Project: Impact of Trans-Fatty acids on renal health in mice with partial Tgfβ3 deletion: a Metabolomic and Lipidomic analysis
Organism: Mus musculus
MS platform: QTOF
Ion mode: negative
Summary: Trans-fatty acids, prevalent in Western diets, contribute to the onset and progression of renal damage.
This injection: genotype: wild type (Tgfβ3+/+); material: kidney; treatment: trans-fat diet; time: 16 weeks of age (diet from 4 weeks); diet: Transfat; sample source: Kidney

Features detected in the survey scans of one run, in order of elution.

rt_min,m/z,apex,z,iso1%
12.86,146.922,1.1e3,-,-
12.90,325.005,1.1e3,-,-
12.95,769.502,3.2e3,-,-
12.95,221.975,1.6e3,-,-
12.98,925.505,2.1e3,1,56
13.00,842.522,1.4e3,-,-
13.00,957.443,1.2e3,-,-
13.03,671.030,1.1e3,-,-
13.05,841.524,2.2e3,-,-
13.06,400.973,1.0e3,-,-
13.10,456.008,1.4e3,-,-
13.10,654.299,1.1e3,-,-
13.15,473.400,1.2e3,-,-
13.15,694.481,1.0e3,-,-
13.16,878.088,1.4e3,-,-
13.18,162.839,1.2e3,-,-
13.20,292.986,1.5e3,-,-
13.23,898.559,1.3e3,1,67
13.25,248.964,1.2e3,-,-
13.28,219.968,3.1e3,-,-
13.30,382.989,1.3e3,-,-
13.31,817.565,1.6e3,-,-
13.31,535.022,1.2e3,-,-
13.31,433.972,1.1e3,-,-
13.31,327.960,1.1e3,-,-
13.33,607.041,3.1e3,-,-
13.33,235.925,2.9e3,-,-
13.33,310.966,2.9e3,-,-
13.33,664.328,1.1e3,-,-
13.35,248.964,1.3e3,-,-
13.35,650.348,1.1e3,-,-
13.40,688.492,3.4e3,1,48
13.40,895.594,1.0e3,-,-
13.40,158.892,1.0e3,-,-
13.41,775.585,1.7e3,-,-
13.41,869.537,1.5e3,-,-
13.41,841.567,1.2e3,-,-
13.43,608.039,2.2e3,-,-
13.43,679.431,1.3e3,-,-
13.45,599.501,2.8e3,1,49
13.45,673.398,2.0e3,1,53
13.45,572.482,1.8e3,1,40
13.45,650.498,1.3e3,-,-
13.45,749.414,1.2e3,-,-
13.45,661.371,1.1e3,-,-
13.46,892.087,2.5e3,-,-
13.46,954.103,1.2e3,-,-
13.46,664.447,1.0e3,-,-
13.48,672.402,2.3e3,-,-
13.48,426.891,1.4e3,-,-
13.50,811.528,1.4e3,-,-
13.50,793.514,1.0e3,-,-
13.51,99.945,1.2e3,-,-
13.53,873.158,1.1e3,-,-
13.53,131.951,1.0e3,-,-
13.55,218.885,1.3e3,-,-
13.56,100.953,1.7e3,-,-
13.56,311.963,1.6e3,-,-
13.56,770.506,1.6e3,-,-
13.56,953.106,1.2e3,-,-
13.58,1047.937,1.0e3,-,-
13.60,414.005,1.1e3,-,-
13.61,386.983,1.7e3,-,-
13.63,761.573,2.1e3,-,-
13.63,798.557,1.0e3,-,-
13.65,922.478,2.1e3,-,-
13.65,953.497,1.8e3,1,63
13.65,912.517,1.5e3,1,57
13.65,924.479,1.2e3,-,-
13.66,822.546,1.0e3,-,-
13.68,990.030,2.2e3,2,115
13.68,1013.032,1.1e3,1,69
13.70,256.934,1.5e3,-,-
13.70,927.518,1.1e3,-,-
13.71,895.083,1.3e3,-,-
13.71,976.425,1.0e3,-,-
13.73,908.437,2.7e3,1,52
13.73,779.554,2.4e3,-,-
13.73,821.535,2.0e3,-,-
13.73,983.456,1.8e3,1,58
13.73,898.484,1.2e3,1,56
13.73,327.184,1.1e3,-,-
13.75,907.430,2.3e3,-,-
13.75,875.143,1.2e3,-,-
13.75,923.480,1.1e3,-,-
13.76,1013.521,1.4e3,-,-
13.76,281.971,1.1e3,-,-
13.76,248.967,1.1e3,-,-
13.78,760.549,3.0e3,-,-
13.78,888.121,2.5e3,-,-
13.80,682.057,2.0e3,-,-
13.80,893.086,1.8e3,-,-
13.80,137.899,1.3e3,-,-
13.80,982.453,1.3e3,-,-
13.81,755.078,3.0e3,-,-
13.81,1027.508,2.5e3,1,64
13.81,996.490,2.5e3,1,69
13.81,986.533,1.9e3,1,53
13.83,860.438,1.6e3,-,-
13.83,1064.477,1.3e3,1,69
13.83,840.531,1.1e3,-,-
13.85,888.437,1.3e3,-,-
13.86,952.424,3.0e3,1,42
13.86,1000.495,1.2e3,-,-
13.86,114.949,1.1e3,-,-
13.88,874.483,3.2e3,1,62
13.88,951.419,2.0e3,-,-
13.88,868.542,1.6e3,-,-
13.88,868.464,1.5e3,-,-
13.88,836.482,1.0e3,-,-
13.90,859.431,1.4e3,-,-
13.90,303.233,1.3e3,-,-
13.91,869.457,1.6e3,-,-
13.91,954.429,1.3e3,-,-
13.91,145.898,1.1e3,-,-
13.91,255.233,1.0e3,-,-
13.93,886.439,3.2e3,1,46
13.93,905.112,3.2e3,-,-
13.93,221.025,1.7e3,-,-
13.93,832.557,1.4e3,-,-
13.93,793.535,1.1e3,-,-
13.95,720.497,3.4e3,-,-
13.95,980.510,2.9e3,1,47
13.95,890.118,1.6e3,-,-
13.95,937.609,1.6e3,1,73
13.96,867.540,2.3e3,-,-
13.96,736.549,1.9e3,1,52
13.96,902.544,1.6e3,-,-
13.96,281.951,1.1e3,-,-
13.96,207.975,1.1e3,-,-
13.96,940.538,1.1e3,-,-
13.98,163.924,3.1e3,-,-
13.98,949.493,2.3e3,-,-
13.98,952.501,1.4e3,-,-
13.98,932.514,1.4e3,1,73
13.98,696.497,1.3e3,-,-
14.00,1000.521,1.4e3,-,-
14.00,1007.533,1.1e3,-,-
14.01,962.534,2.1e3,1,59
14.01,104.929,1.1e3,-,-
14.01,1000.042,1.1e3,-,-
14.01,1001.511,1.1e3,-,-
14.01,816.101,1.0e3,-,-
14.03,758.497,2.9e3,-,-
14.03,938.534,2.8e3,1,53
14.03,974.499,2.1e3,-,-
14.03,965.525,1.1e3,-,-
14.05,1003.511,3.0e3,1,58
14.05,973.493,2.0e3,-,-
14.05,906.110,1.7e3,-,-
14.05,854.528,1.5e3,-,-
14.05,378.080,1.2e3,-,-
14.05,989.508,1.1e3,-,-
14.06,584.527,1.6e3,-,-
14.06,804.478,1.3e3,-,-
14.06,592.054,1.2e3,-,-
14.06,1085.471,1.1e3,-,-
14.08,878.529,1.3e3,-,-
14.08,131.897,1.2e3,-,-
14.10,972.491,2.9e3,-,-
14.10,756.075,2.4e3,-,-
14.10,1016.478,1.9e3,1,83
14.10,1040.479,1.3e3,1,81
14.11,816.533,1.6e3,1,60
14.11,243.890,1.4e3,-,-
14.11,794.531,1.2e3,-,-
14.13,155.988,1.1e3,-,-
14.15,889.123,1.8e3,-,-
14.15,759.501,1.5e3,-,-
14.15,921.613,1.5e3,1,58
14.15,950.150,1.4e3,3,172
14.15,162.839,1.3e3,-,-
14.15,130.888,1.1e3,-,-
14.16,235.925,2.6e3,-,-
14.16,819.543,1.6e3,1,52
14.16,666.068,1.3e3,1,61
14.18,822.564,2.3e3,1,60
14.18,608.526,1.7e3,-,-
14.18,837.548,1.4e3,-,-
14.18,838.501,1.4e3,1,66
14.18,800.116,1.2e3,1,70
14.18,99.945,1.1e3,-,-
14.20,105.014,3.0e3,-,-
14.20,948.153,2.1e3,-,-
14.20,420.847,1.6e3,-,-
14.21,894.083,2.0e3,-,-
14.21,952.107,1.4e3,-,-
14.21,449.973,1.0e3,-,-
14.23,962.137,3.1e3,-,-
14.23,199.900,2.7e3,-,-
14.25,129.867,1.5e3,-,-
14.25,304.913,1.1e3,-,-
14.25,244.973,1.0e3,-,-
14.26,740.085,1.4e3,-,-
14.26,1002.440,1.2e3,-,-
14.26,201.896,1.1e3,-,-
14.26,798.562,1.1e3,-,-
14.28,786.564,3.2e3,1,46
14.28,966.110,1.8e3,-,-
14.28,837.541,1.5e3,-,-
